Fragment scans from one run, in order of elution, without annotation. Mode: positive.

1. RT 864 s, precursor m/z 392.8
112.7 104
113.6 39
148.9 999
149.9 536
166.6 287
167.6 87
168.9 20
260.2 343
261.3 685
278.7 714
279.7 897
280.7 30
340.9 57
346.8 29
351.6 26
356.9 39
392.8 29

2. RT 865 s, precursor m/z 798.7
387.1 425
443.2 416
569.9 257
609.2 376
657.4 242
662.6 668
668.0 312
670.1 467
709.2 322
730.8 198
737.0 274
744.0 349
746.2 631
757.9 210
779.9 190
780.5 202
781.2 316
798.8 999

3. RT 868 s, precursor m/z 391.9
112.4 59
148.8 811
149.8 32
166.6 329
180.5 33
259.0 54
260.3 608
278.6 999
279.6 31

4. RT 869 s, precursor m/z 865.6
459.7 532
479.5 219
481.0 410
573.3 999
679.2 179
684.5 947
694.9 749
702.9 823
704.1 759
734.1 630
752.5 606
762.8 405
767.0 174
775.7 509
784.1 193
822.3 639
832.9 406
846.3 233

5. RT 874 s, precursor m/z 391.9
112.4 56
148.8 612
166.6 195
259.5 105
260.4 470
278.6 999

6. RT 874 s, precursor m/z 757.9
238.2 39
266.6 110
280.8 127
282.6 93
284.6 37
298.4 999
344.6 32
354.6 78
356.8 33
358.1 249
358.7 162
414.8 98
428.7 490
501.8 37
502.7 838
735.0 36
740.2 52
757.9 137

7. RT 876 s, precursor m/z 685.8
238.8 49
253.3 25
285.8 27
355.0 112
355.8 104
356.7 63
358.4 214
359.5 80
360.3 84
419.4 32
428.8 581
429.8 999
430.8 325
446.6 45
461.7 66
651.7 40
667.5 105
685.8 56

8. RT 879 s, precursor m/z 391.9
112.6 66
148.8 982
149.7 22
166.6 389
259.2 86
260.4 658
261.5 30
278.0 137
278.7 999
279.6 57

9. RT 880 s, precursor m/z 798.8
298.3 277
398.0 204
427.6 119
576.8 137
583.5 176
590.2 178
640.9 225
656.5 111
683.8 274
694.9 136
700.2 181
738.8 421
753.0 201
754.4 191
755.2 176
766.8 204
784.3 181
799.1 999

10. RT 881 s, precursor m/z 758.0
266.8 55
280.8 66
282.5 50
284.8 25
296.9 38
298.5 999
312.4 36
344.7 39
354.7 54
357.7 28
358.4 199
414.7 42
428.7 285
432.3 20
502.6 732
562.3 40
740.6 55
758.0 99

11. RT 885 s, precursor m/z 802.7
280.5 102
282.3 210
412.0 53
523.2 44
541.2 102
621.7 153
631.0 199
636.6 109
700.7 394
708.0 228
758.6 69
784.9 156
792.6 253
801.1 107
803.0 999

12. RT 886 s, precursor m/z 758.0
266.7 57
280.8 65
282.7 40
296.6 39
297.7 77
298.4 999
325.1 21
340.8 50
341.5 27
354.8 100
358.0 73
358.7 44
428.8 424
446.4 35
502.7 716
740.7 46
757.8 140

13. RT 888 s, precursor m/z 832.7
248.8 67
264.9 57
281.0 60
284.4 265
298.5 364
299.2 66
354.7 999
355.7 110
358.1 89
373.7 50
428.7 146
502.7 247
576.4 100
673.8 90
743.7 61
782.1 59
792.9 66
814.8 143

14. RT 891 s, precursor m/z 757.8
220.9 27
266.8 59
280.9 75
282.5 46
298.4 999
312.3 25
344.6 26
354.6 40
356.6 30
358.5 311
372.5 28
387.3 30
414.8 93
428.6 370
432.2 52
446.1 23
502.7 802
739.7 46

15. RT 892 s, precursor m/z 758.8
267.0 39
280.9 135
282.5 70
298.4 999
299.5 134
312.4 39
354.6 78
355.8 73
357.9 46
358.6 128
359.5 46
428.1 39
428.8 458
429.7 143
502.7 925
503.7 155
740.7 145
758.8 51

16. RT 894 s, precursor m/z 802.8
487.8 846
523.0 537
542.8 787
550.0 499
563.7 490
609.2 917
639.7 540
653.8 500
656.3 999
657.7 908
685.0 538
731.4 560
758.2 538
760.4 533
766.7 457
781.2 481
784.5 473
803.0 643

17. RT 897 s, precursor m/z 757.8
266.8 132
268.9 73
280.9 150
282.5 53
296.3 56
297.8 181
298.5 999
312.5 83
324.8 63
344.4 51
354.9 50
357.3 70
358.4 569
428.8 438
502.6 852
504.8 47
740.6 76
757.8 102

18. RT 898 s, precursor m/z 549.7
281.3 142
307.5 90
325.8 138
345.7 282
361.0 127
387.0 74
409.6 359
433.8 124
437.8 999
438.6 184
442.3 105
463.9 81
486.5 224
492.4 447
516.3 92
517.3 128
535.4 84
549.9 919

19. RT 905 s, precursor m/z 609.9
252.4 39
268.9 104
281.0 54
298.6 149
338.7 79
354.8 999
370.7 66
372.5 29
384.5 44
386.2 51
414.9 57
478.6 71
497.6 39
510.0 46
536.6 142
592.0 26
597.5 60
609.9 355

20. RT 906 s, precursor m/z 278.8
112.6 47
142.7 50
148.6 203
166.5 650
180.6 87
199.2 59
200.6 66
203.8 266
204.5 999
214.5 35
218.5 58
225.0 36
232.3 81
250.1 61
257.4 132
259.6 107
260.8 223
278.8 206

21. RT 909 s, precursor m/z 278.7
139.0 61
140.5 31
148.9 154
162.3 46
164.8 25
166.1 82
166.7 254
202.1 42
204.5 999
232.6 29
242.4 42
250.5 56
258.8 29
259.9 107
260.7 164
261.9 25
263.6 23
278.9 421

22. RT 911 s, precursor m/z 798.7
338.1 336
426.5 423
456.9 238
577.1 421
591.0 498
617.7 338
641.3 414
716.0 357
720.0 199
735.3 241
737.8 598
750.1 609
754.1 413
755.4 392
765.8 598
770.9 999
780.4 972
781.1 840

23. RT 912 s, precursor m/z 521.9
297.6 25
333.5 30
349.9 31
351.3 60
395.5 513
408.9 34
409.6 999
522.0 77

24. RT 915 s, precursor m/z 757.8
238.6 28
266.7 196
280.9 54
297.3 77
298.0 542
298.6 999
340.9 36
344.2 36
354.7 84
357.8 49
358.4 255
414.7 148
428.7 461
431.1 35
502.7 965
722.0 59
738.6 47
748.2 61

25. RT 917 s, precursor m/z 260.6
128.9 70
133.0 98
182.7 156
184.6 69
196.5 212
201.2 66
201.9 114
219.0 93
224.7 305
227.5 190
232.2 82
240.0 73
241.8 255
242.7 999
243.4 74
245.4 181
246.5 157
260.7 821

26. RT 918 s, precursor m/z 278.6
142.9 158
148.9 423
166.6 910
200.7 333
203.8 664
204.6 641
206.4 201
216.2 108
231.5 218
233.1 142
242.6 106
245.6 187
249.4 288
259.9 846
260.7 999
261.7 159
264.0 123
278.9 905

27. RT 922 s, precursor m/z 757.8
266.9 70
280.9 82
282.3 91
284.6 29
296.2 30
298.5 999
312.3 43
341.8 30
354.7 121
358.4 173
428.1 25
428.8 345
502.6 652
518.5 33
520.2 26
632.7 27
740.5 51
757.8 84

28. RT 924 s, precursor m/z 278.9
112.4 31
123.0 59
148.7 537
166.6 448
174.8 24
181.8 68
204.4 999
214.5 53
220.7 28
242.3 52
250.7 229
258.6 27
260.8 262
262.0 57
264.6 46
278.9 302

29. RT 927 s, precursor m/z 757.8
238.4 40
266.7 86
280.8 59
297.7 120
298.5 999
354.7 46
358.4 159
414.7 70
428.8 494
502.7 791
520.5 21
740.4 24
757.6 76

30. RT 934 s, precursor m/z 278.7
122.9 35
148.7 318
166.6 650
203.0 24
203.8 156
204.5 999
215.4 29
219.2 29
227.8 42
232.7 43
241.6 60
242.6 60
246.6 133
250.7 90
260.7 303
261.3 101
262.8 71
278.9 317

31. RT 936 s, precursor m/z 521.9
221.4 21
279.7 22
297.5 59
333.6 26
350.1 32
351.2 70
395.5 441
408.7 21
409.6 999
521.9 81

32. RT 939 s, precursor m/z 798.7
571.0 318
590.0 652
658.6 247
664.6 209
668.7 64
710.8 236
734.9 66
738.1 223
754.6 285
767.4 999

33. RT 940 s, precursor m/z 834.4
284.7 477
294.6 173
298.6 122
301.8 135
354.7 678
355.9 109
356.9 300
360.3 109
429.9 191
502.9 209
504.6 365
559.5 113
702.8 235
791.2 131
804.2 108
816.7 536
824.8 318
834.0 999

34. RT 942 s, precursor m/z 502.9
237.0 185
298.8 230
310.2 163
348.8 216
359.3 194
364.9 379
374.5 147
416.5 374
417.8 298
443.0 310
443.8 177
448.8 158
457.9 213
469.2 270
473.3 999
483.6 427
492.3 208
502.7 862

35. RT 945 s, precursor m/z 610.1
238.4 30
284.5 64
298.5 76
354.1 37
354.8 999
370.7 43
386.2 125
414.5 21
429.9 55
489.0 55
501.8 21
565.4 51
576.8 21
592.8 116
595.2 29

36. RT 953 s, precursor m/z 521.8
279.6 22
283.1 28
296.7 43
297.5 31
333.6 51
340.8 20
350.8 37
351.4 78
365.6 30
381.3 23
395.5 528
409.0 82
409.7 999
423.1 20
483.0 35
521.8 191

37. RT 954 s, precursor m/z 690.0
200.7 105
360.3 543
362.5 72
373.8 64
431.9 273
433.0 332
434.6 449
563.6 70
564.8 71
609.8 251
618.9 69
645.8 52
659.6 131
672.9 124
674.4 260
675.9 210
690.0 999

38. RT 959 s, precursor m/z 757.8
264.9 25
266.7 75
280.8 209
282.5 57
284.5 64
297.7 66
298.5 999
324.6 48
344.5 69
354.7 167
357.5 51
358.4 265
428.7 457
432.1 45
460.4 32
502.7 737
518.8 36
758.2 38

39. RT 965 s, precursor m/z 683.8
284.7 37
354.8 92
357.8 32
358.5 285
370.6 22
428.7 999
444.6 23
683.8 192

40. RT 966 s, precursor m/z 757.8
280.8 55
284.2 50
298.4 999
325.0 88
342.5 120
344.5 51
354.9 58
356.8 91
358.4 493
414.6 169
428.7 662
431.4 52
446.2 70
497.7 72
502.7 737
534.7 61
540.0 76
756.0 58

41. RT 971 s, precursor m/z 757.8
266.6 119
280.6 97
282.2 118
297.2 69
298.4 999
312.4 41
325.1 55
342.1 35
344.6 45
354.7 142
358.4 284
414.8 53
428.8 279
502.6 597
518.7 60
524.2 48
699.3 65
740.7 52

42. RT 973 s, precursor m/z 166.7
104.7 53
107.0 49
120.0 130
120.8 99
121.9 15
125.0 54
134.6 24
137.9 37
138.8 34
147.8 73
148.7 432
149.6 70
152.6 204
166.8 999

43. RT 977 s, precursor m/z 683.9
224.5 24
284.7 41
298.4 40
354.8 94
357.7 33
358.4 230
372.2 25
428.7 999
444.6 37
446.4 29
683.7 160

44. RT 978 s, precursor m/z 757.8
266.8 166
280.7 106
282.7 57
284.6 48
296.4 32
297.1 49
298.5 999
339.8 33
354.6 114
358.4 336
414.9 83
428.7 574
502.6 619
598.8 51
648.1 32
739.9 47
741.1 43
757.8 109

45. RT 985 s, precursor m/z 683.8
224.6 21
284.5 31
294.7 25
354.7 126
357.6 33
358.5 308
372.5 28
428.1 38
428.7 999
444.6 20
666.7 22
683.7 76

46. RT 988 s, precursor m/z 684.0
238.5 23
298.1 23
312.2 26
354.7 165
358.3 161
372.2 33
428.1 26
428.7 999
666.6 39
683.8 223

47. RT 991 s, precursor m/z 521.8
297.4 44
299.8 42
333.6 78
351.1 116
377.6 22
383.4 22
394.8 57
395.6 514
409.6 999
504.0 29
507.9 40
521.8 83

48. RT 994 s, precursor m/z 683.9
284.6 42
354.8 130
357.7 29
358.5 247
428.7 999
444.7 28
446.3 29
666.5 32
683.8 160

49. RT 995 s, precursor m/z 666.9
459.2 999
467.0 439
518.8 164
521.8 356
526.3 153
544.3 438
615.9 533
667.0 692

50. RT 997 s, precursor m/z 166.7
83.6 19
104.8 51
119.8 42
120.9 57
121.7 33
124.7 24
130.4 11
134.6 148
138.7 87
148.8 529
149.7 65
152.5 80
157.0 19
166.8 999

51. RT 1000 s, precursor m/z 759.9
266.7 136
280.8 218
282.1 111
298.0 223
298.6 785
299.5 869
300.5 164
312.5 114
358.6 103
359.4 120
360.6 121
428.7 392
429.8 300
430.8 153
502.7 670
503.7 999
504.7 236
741.7 147

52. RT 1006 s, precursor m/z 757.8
264.9 32
266.7 86
280.8 122
282.5 56
298.5 999
312.7 27
341.7 29
344.6 45
354.8 44
358.3 163
414.6 66
428.7 357
446.4 61
502.6 501
518.8 27
748.4 69

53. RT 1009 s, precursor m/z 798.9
332.0 338
352.1 469
408.8 139
598.9 120
650.6 392
667.9 91
686.5 102
721.2 172
725.2 230
738.4 195
750.2 77
770.7 999
798.6 503

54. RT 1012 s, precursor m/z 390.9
112.6 39
148.8 999
166.6 600
259.8 96
260.5 196
278.6 869

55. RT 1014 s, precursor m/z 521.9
280.0 23
297.5 67
333.6 63
350.6 42
351.3 93
365.4 51
381.6 21
395.0 83
395.6 384
409.6 999
492.8 23
521.8 357

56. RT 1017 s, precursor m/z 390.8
112.6 40
148.9 999
162.9 20
166.6 468
259.6 37
260.4 275
278.6 927

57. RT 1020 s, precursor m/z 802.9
367.9 568
412.9 958
536.8 999
561.0 50
611.4 692
661.0 352
730.9 993
742.6 695
746.2 414
765.9 696
772.5 682
784.6 343

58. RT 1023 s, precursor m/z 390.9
112.5 71
148.9 999
165.8 42
166.7 400
259.3 40
260.4 266
277.6 20
278.6 892

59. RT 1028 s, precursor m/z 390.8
112.5 42
148.9 999
166.7 497
260.3 238
277.7 22
278.6 764

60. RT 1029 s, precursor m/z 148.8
106.9 18
107.7 22
108.6 13
113.9 23
116.5 139
120.7 24
130.6 168
131.4 16
132.8 13
134.6 55
146.2 34
148.9 999

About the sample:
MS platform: LCQ Advantage
Preparation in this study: Culture extracts fractionated into seven fractions (A-G), each run in triplicate; LC-MS/MS on an LCQ Advantage ion trap.
Treatment: untreated
Run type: medium control
Data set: Biofilm inhibitor taurolithocholic acid alters colony morphology, specialized metabolism, and virulence of Pseudomonas aeruginosa
Accession: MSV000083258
